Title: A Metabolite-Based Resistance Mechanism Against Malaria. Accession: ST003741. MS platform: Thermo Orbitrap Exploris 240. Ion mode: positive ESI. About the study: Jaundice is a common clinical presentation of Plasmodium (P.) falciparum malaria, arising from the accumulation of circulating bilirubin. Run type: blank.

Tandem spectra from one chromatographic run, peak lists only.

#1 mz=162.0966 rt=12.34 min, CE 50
115.0880 : 100; 61.0734 : 14; 59.6479 : 13; 45.5531 : 12

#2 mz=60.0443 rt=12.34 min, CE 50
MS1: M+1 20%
60.0443 : 100; 43.0178 : 34; 42.0337 : 2; 50.0631 : 1

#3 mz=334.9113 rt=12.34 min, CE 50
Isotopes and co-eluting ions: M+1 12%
323.9212 : 100; 281.0985 : 99; 247.2126 : 96; 235.2693 : 93; 113.9766 : 91; 81.0262 : 84

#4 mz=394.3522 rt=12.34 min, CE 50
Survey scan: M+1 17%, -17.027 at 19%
200.1056 : 100; 212.4810 : 91; 231.8125 : 87; 164.8852 : 84; 55.3898 : 82

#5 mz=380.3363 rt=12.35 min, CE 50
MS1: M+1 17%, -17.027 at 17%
361.0341 : 100; 62.9484 : 91; 88.4986 : 89

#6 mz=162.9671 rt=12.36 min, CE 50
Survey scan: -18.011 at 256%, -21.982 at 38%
73.9964 : 100; 44.3161 : 84; 65.4382 : 69

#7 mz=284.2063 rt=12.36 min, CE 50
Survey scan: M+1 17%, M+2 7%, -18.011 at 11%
117.3912 : 100; 106.5465 : 97; 53.8330 : 94; 94.9709 : 92; 98.1679 : 90; 64.9571 : 88; 86.1509 : 86; 161.8007 : 86; 102.7892 : 79

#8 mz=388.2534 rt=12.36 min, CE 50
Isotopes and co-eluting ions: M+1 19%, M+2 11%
64.7744 : 100; 92.6431 : 97; 138.9521 : 92; 66.1176 : 92; 62.5920 : 84; 51.4678 : 80; 172.0372 : 80; 58.7085 : 76; 264.8411 : 75

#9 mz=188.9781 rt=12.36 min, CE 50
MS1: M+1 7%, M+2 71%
121.9727 : 100; 112.2684 : 100; 84.8808 : 92; 61.5872 : 91; 107.3195 : 91; 56.3242 : 86; 84.5824 : 82

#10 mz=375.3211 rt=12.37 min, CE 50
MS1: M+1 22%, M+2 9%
129.4854 : 100; 76.4950 : 90; 65.8180 : 88; 95.2332 : 85; 59.4801 : 83; 95.2224 : 83; 160.8688 : 83; 64.3611 : 83

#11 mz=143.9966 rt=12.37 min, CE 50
72.0809 : 100; 63.9065 : 32

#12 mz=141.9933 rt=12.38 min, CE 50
118.9673 : 100; 59.9403 : 94; 100.9673 : 60; 59.9303 : 56; 125.1059 : 50

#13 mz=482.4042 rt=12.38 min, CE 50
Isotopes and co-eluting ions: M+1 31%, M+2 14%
89.0598 : 100; 76.2175 : 64; 86.6683 : 64; 114.4792 : 63; 129.1182 : 63; 226.4595 : 62; 118.2554 : 58

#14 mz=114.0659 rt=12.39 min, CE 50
44.0495 : 100; 114.0665 : 86; 72.0808 : 33; 58.0653 : 18

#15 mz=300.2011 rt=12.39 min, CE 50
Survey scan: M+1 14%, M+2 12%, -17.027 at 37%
133.9597 : 100; 126.4792 : 95; 109.0526 : 91; 83.8744 : 87; 93.4217 : 84; 116.6687 : 82; 124.8020 : 81

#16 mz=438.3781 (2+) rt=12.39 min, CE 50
174.9324 : 100; 100.8010 : 92; 133.8849 : 90; 118.9251 : 89; 290.5408 : 86

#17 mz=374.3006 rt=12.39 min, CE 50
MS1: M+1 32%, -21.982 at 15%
198.2947 : 100; 278.7596 : 95; 70.9185 : 91; 76.4136 : 88

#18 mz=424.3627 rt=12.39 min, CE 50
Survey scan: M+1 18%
252.8896 : 100; 412.3083 : 91; 268.0437 : 89; 356.0803 : 87; 317.7648 : 86; 213.8297 : 86; 88.9200 : 85; 100.8711 : 85; 382.3495 : 83; 299.8000 : 83; 262.9395 : 83; 187.8302 : 82; 125.8341 : 81; 100.0934 : 81; 69.8787 : 80; 350.9325 : 80; 193.9328 : 80; 142.9020 : 79; 242.9457 : 79; 373.1073 : 79; 151.0241 : 78; 306.3777 : 77

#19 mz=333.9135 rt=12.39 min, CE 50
91.0545 : 100; 92.0577 : 54; 58.0650 : 43; 241.2728 : 27

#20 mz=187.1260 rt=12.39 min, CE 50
119.9754 : 100; 118.9676 : 45; 141.9837 : 23; 142.9923 : 23; 100.9571 : 22; 100.9670 : 19; 60.9380 : 17; 75.9460 : 16

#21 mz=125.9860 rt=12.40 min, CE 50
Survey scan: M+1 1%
84.9596 : 100; 72.1358 : 59; 80.1526 : 51; 99.7771 : 49

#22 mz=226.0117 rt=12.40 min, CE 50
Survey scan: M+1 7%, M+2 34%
58.7229 : 100; 87.2226 : 96; 66.3257 : 93; 60.4261 : 88; 59.7176 : 82; 64.6317 : 79

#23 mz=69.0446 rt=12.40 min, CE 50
69.0446 : 100; 51.2615 : 12; 59.6649 : 10; 48.8429 : 10

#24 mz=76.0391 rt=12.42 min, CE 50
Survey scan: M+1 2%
76.0391 : 100; 70.1177 : 57

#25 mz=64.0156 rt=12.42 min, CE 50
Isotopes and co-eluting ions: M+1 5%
56.3465 : 100; 57.5400 : 97; 61.6012 : 97; 44.1073 : 96; 47.4695 : 95; 45.8945 : 94; 43.7184 : 94; 48.5479 : 91; 44.3834 : 89; 48.4767 : 89; 45.8969 : 87; 56.6925 : 87; 40.8025 : 87; 50.3384 : 86; 41.4199 : 86; 52.1319 : 85; 54.9071 : 80; 53.0126 : 76; 57.0848 : 75; 47.0102 : 70

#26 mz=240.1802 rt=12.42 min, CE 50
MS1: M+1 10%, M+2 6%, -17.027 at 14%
136.2723 : 100; 64.2782 : 91; 51.4296 : 87

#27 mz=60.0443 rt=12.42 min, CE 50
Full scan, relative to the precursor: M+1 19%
60.0443 : 100; 43.0178 : 34; 42.0337 : 2

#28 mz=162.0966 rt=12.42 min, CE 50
115.0882 : 100; 42.0587 : 38; 76.9399 : 31; 61.8490 : 31; 83.5332 : 30; 155.2083 : 29

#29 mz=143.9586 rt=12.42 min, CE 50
72.0807 : 100; 43.1828 : 26; 41.3159 : 24; 83.1835 : 23; 45.5528 : 21

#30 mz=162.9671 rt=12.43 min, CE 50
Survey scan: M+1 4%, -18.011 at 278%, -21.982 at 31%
79.2890 : 100; 51.9800 : 84; 119.0513 : 83
